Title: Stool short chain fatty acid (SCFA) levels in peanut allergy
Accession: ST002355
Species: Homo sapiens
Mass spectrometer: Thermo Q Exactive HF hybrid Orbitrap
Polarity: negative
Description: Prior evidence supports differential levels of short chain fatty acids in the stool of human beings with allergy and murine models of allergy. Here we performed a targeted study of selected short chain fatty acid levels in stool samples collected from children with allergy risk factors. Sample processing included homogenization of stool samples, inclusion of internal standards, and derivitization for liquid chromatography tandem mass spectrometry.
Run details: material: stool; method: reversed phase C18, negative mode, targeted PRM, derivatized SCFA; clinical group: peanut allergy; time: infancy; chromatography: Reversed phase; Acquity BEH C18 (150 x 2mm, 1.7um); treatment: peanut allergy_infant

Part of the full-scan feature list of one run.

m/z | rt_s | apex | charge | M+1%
313.1118 | 499 | 2.8e4 | - | -
286.9082 | 499 | 9.4e3 | - | -
297.1167 | 500 | 1.6e4 | - | -
214.1071 | 500 | 9.2e3 | - | -
430.1623 | 500 | 6.3e3 | - | -
411.8939 | 500 | 6.1e3 | - | -
228.1602 | 500 | 3.1e4 | - | -
253.9551 | 500 | 1.4e4 | - | -
324.8824 | 500 | 7.7e3 | - | -
316.9061 | 500 | 7.3e3 | - | -
296.1481 | 500 | 5.8e3 | - | -
217.8652 | 500 | 2.6e4 | - | -
325.0944 | 500 | 1.2e4 | - | -
229.1079 | 500 | 9.6e3 | - | -
171.0267 | 500 | 7.7e3 | - | -
180.9296 | 500 | 7.2e3 | - | -
314.1152 | 500 | 5.6e3 | - | -
337.8892 | 500 | 7.0e3 | - | -
299.0266 | 500 | 6.6e3 | - | -
358.8612 | 500 | 5.8e3 | - | -
280.0940 | 501 | 2.3e4 | - | -
309.8797 | 501 | 1.2e4 | - | -
463.8962 | 501 | 6.9e3 | - | -
195.0599 | 501 | 6.0e3 | - | -
248.0676 | 501 | 9.7e3 | - | -
199.9208 | 501 | 9.6e3 | - | -
171.0192 | 501 | 6.2e3 | - | -
179.0343 | 501 | 6.0e3 | - | -
369.1379 | 501 | 5.7e3 | - | -
169.0498 | 501 | 6.1e3 | - | -
370.1368 | 502 | 1.2e4 | - | -
316.8970 | 502 | 6.4e3 | - | -
351.9011 | 502 | 5.4e3 | - | -
152.9245 | 502 | 1.6e4 | - | -
265.8900 | 502 | 1.5e4 | - | -
174.9143 | 502 | 1.3e4 | - | -
235.8616 | 502 | 9.7e3 | - | -
314.9241 | 502 | 5.6e3 | - | -
342.1209 | 502 | 7.7e3 | - | -
171.8310 | 502 | 6.2e3 | - | -
244.8880 | 502 | 6.0e3 | - | -
165.0549 | 502 | 5.4e3 | - | -
265.8510 | 503 | 1.6e4 | - | -
241.8824 | 503 | 1.5e4 | - | -
166.9258 | 503 | 7.3e3 | - | -
198.0788 | 503 | 6.2e3 | - | -
488.8290 | 503 | 5.7e3 | - | -
358.1414 | 503 | 1.4e4 | - | -
341.1066 | 503 | 1.2e4 | - | -
371.1592 | 503 | 8.9e3 | - | -
168.8355 | 503 | 5.4e3 | - | -
303.1715 | 503 | 1.8e4 | - | -
261.0591 | 503 | 9.6e3 | - | -
197.0813 | 503 | 6.3e3 | - | -
193.9261 | 503 | 6.1e3 | - | -
156.9149 | 503 | 5.9e3 | - | -
166.0137 | 503 | 5.7e3 | - | -
202.9179 | 503 | 5.4e3 | - | -
187.8730 | 504 | 7.0e3 | - | -
257.1395 | 504 | 1.1e4 | - | -
224.8827 | 504 | 5.5e3 | - | -
209.9350 | 505 | 1.0e4 | - | -
207.0659 | 505 | 9.2e3 | - | -
174.9139 | 505 | 1.4e4 | - | -
425.1257 | 505 | 8.9e3 | - | -
180.9289 | 505 | 7.2e3 | - | -
171.8311 | 505 | 5.9e3 | - | -
209.8333 | 505 | 1.5e4 | - | -
385.9762 | 505 | 1.3e4 | - | -
181.9168 | 505 | 1.2e4 | - | -
259.1552 | 505 | 1.1e4 | - | -
267.9088 | 505 | 1.0e4 | - | -
379.1936 | 505 | 9.3e3 | - | -
265.0307 | 505 | 8.2e3 | - | -
315.1915 | 505 | 6.9e3 | - | -
243.9560 | 505 | 5.9e3 | - | -
430.9285 | 505 | 5.6e3 | - | -
325.1117 | 505 | 8.3e3 | - | -
352.1746 | 505 | 5.8e3 | - | -
242.8749 | 506 | 8.1e3 | - | -
349.9376 | 506 | 3.1e4 | - | -
368.1657 | 506 | 2.0e4 | 1 | 27
288.9005 | 506 | 6.1e3 | - | -
377.8673 | 506 | 5.9e3 | - | -
345.1709 | 506 | 6.6e3 | - | -
179.9020 | 507 | 6.8e3 | - | -
221.9208 | 507 | 9.9e3 | - | -
365.1468 | 507 | 7.0e3 | - | -
468.8970 | 507 | 6.5e3 | - | -
180.8124 | 507 | 5.7e3 | - | -
439.0989 | 507 | 1.1e4 | - | -
180.9229 | 507 | 9.0e3 | - | -
244.9853 | 507 | 8.3e3 | - | -
219.9229 | 508 | 1.8e4 | - | -
232.7637 | 508 | 9.2e3 | - | -
200.9858 | 508 | 7.4e3 | - | -
229.1443 | 508 | 6.0e3 | - | -
367.9068 | 508 | 5.7e3 | - | -
230.7661 | 508 | 8.8e3 | - | -
179.0343 | 508 | 5.8e3 | - | -
415.1018 | 508 | 8.9e3 | - | -
411.1463 | 508 | 1.9e4 | - | -
208.9341 | 508 | 1.8e4 | - | -
234.7613 | 508 | 7.6e3 | - | -
204.9562 | 509 | 5.5e3 | - | -
235.8612 | 509 | 1.0e4 | - | -
201.9319 | 509 | 6.4e3 | - | -
391.1768 | 509 | 6.0e3 | - | -
185.0812 | 510 | 1.2e4 | - | -
327.9740 | 510 | 1.0e4 | - | -
336.0760 | 510 | 1.5e4 | - | -
368.0865 | 510 | 7.7e3 | - | -
282.9537 | 510 | 6.5e3 | - | -
271.1553 | 510 | 6.2e3 | - | -
171.8311 | 510 | 6.0e3 | - | -
267.8870 | 510 | 5.8e3 | - | -
363.0950 | 510 | 2.6e4 | - | -
293.8850 | 511 | 1.5e4 | - | -
160.8411 | 511 | 5.6e3 | - | -
310.1602 | 512 | 1.6e4 | - | -
243.1600 | 512 | 6.3e3 | - | -
222.9059 | 512 | 5.5e3 | - | -
320.9038 | 512 | 9.6e3 | - | -
356.1621 | 512 | 6.1e3 | - | -
345.1149 | 512 | 9.6e3 | - | -
343.1173 | 512 | 2.2e4 | - | -
241.8919 | 512 | 2.1e4 | - | -
375.1288 | 512 | 1.2e4 | - | -
242.8748 | 512 | 8.0e3 | - | -
404.0322 | 512 | 6.4e3 | - | -
385.9392 | 512 | 5.4e3 | - | -
303.1716 | 513 | 2.0e4 | - | -
174.9963 | 513 | 1.4e4 | - | -
171.8312 | 513 | 8.3e3 | - | -
331.1553 | 513 | 8.3e3 | - | -
339.1482 | 513 | 6.2e3 | - | -
371.1592 | 513 | 1.0e4 | - | -
168.8355 | 513 | 6.5e3 | - | -
316.8970 | 514 | 5.5e3 | - | -
252.8841 | 514 | 5.4e3 | - | -
255.1239 | 514 | 1.2e4 | - | -
292.8706 | 514 | 6.1e3 | - | -
180.9292 | 515 | 7.7e3 | - | -
365.8893 | 515 | 7.4e3 | - | -
259.1551 | 515 | 5.5e3 | - | -
294.9150 | 515 | 1.2e4 | - | -
299.0959 | 515 | 7.7e3 | - | -
377.8440 | 515 | 6.4e3 | - | -
288.9006 | 515 | 6.3e3 | - | -
321.9427 | 515 | 5.7e3 | - | -
297.1167 | 515 | 1.6e4 | - | -
174.9143 | 515 | 1.3e4 | - | -
190.8878 | 516 | 6.5e3 | - | -
271.1553 | 516 | 5.5e3 | - | -
427.8585 | 516 | 1.0e4 | - | -
156.0657 | 516 | 5.8e3 | - | -
174.0013 | 517 | 8.1e3 | - | -
377.8672 | 517 | 5.6e3 | - | -
163.8965 | 517 | 2.4e4 | - | -
265.9107 | 517 | 1.7e4 | - | -
247.9236 | 517 | 1.6e4 | - | -
179.9805 | 517 | 6.5e3 | - | -
235.9906 | 517 | 8.6e3 | - | -
353.1430 | 518 | 1.2e4 | - | -
300.0991 | 518 | 1.1e4 | - | -
255.8220 | 518 | 1.0e4 | - | -
275.1152 | 518 | 8.9e3 | - | -
235.8613 | 519 | 9.4e3 | - | -
162.8382 | 519 | 6.5e3 | - | -
371.1172 | 519 | 6.0e3 | - | -
222.0517 | 519 | 1.9e4 | - | -
157.0861 | 519 | 5.7e3 | - | -
223.2012 | 520 | 1.0e4 | - | -
257.8192 | 520 | 1.1e4 | - | -
160.8918 | 520 | 6.3e3 | - | -
165.0549 | 520 | 6.1e3 | - | -
430.9286 | 520 | 5.6e3 | - | -
386.8625 | 520 | 5.5e3 | - | -
363.8697 | 520 | 7.1e3 | - | -
444.8914 | 520 | 6.0e3 | - | -
456.1278 | 521 | 1.4e4 | - | -
171.8313 | 521 | 9.3e3 | - | -
268.8686 | 521 | 5.5e3 | - | -
193.9261 | 521 | 5.4e3 | - | -
212.1005 | 521 | 2.5e4 | - | -
280.0885 | 521 | 5.7e3 | - | -
257.1031 | 521 | 3.0e4 | - | -
347.0726 | 521 | 1.0e4 | - | -
247.0742 | 521 | 8.1e3 | - | -
346.1368 | 521 | 7.2e3 | - | -
447.2216 | 522 | 1.2e4 | - | -
325.9065 | 522 | 7.6e3 | - | -
330.1464 | 522 | 6.9e3 | - | -
224.8827 | 522 | 5.6e3 | - | -
174.9140 | 522 | 1.4e4 | - | -
369.8612 | 522 | 5.9e3 | - | -
302.8992 | 523 | 2.0e4 | - | -
241.1322 | 523 | 6.8e3 | - | -
266.9101 | 523 | 5.9e3 | - | -
329.1430 | 523 | 3.2e4 | - | -
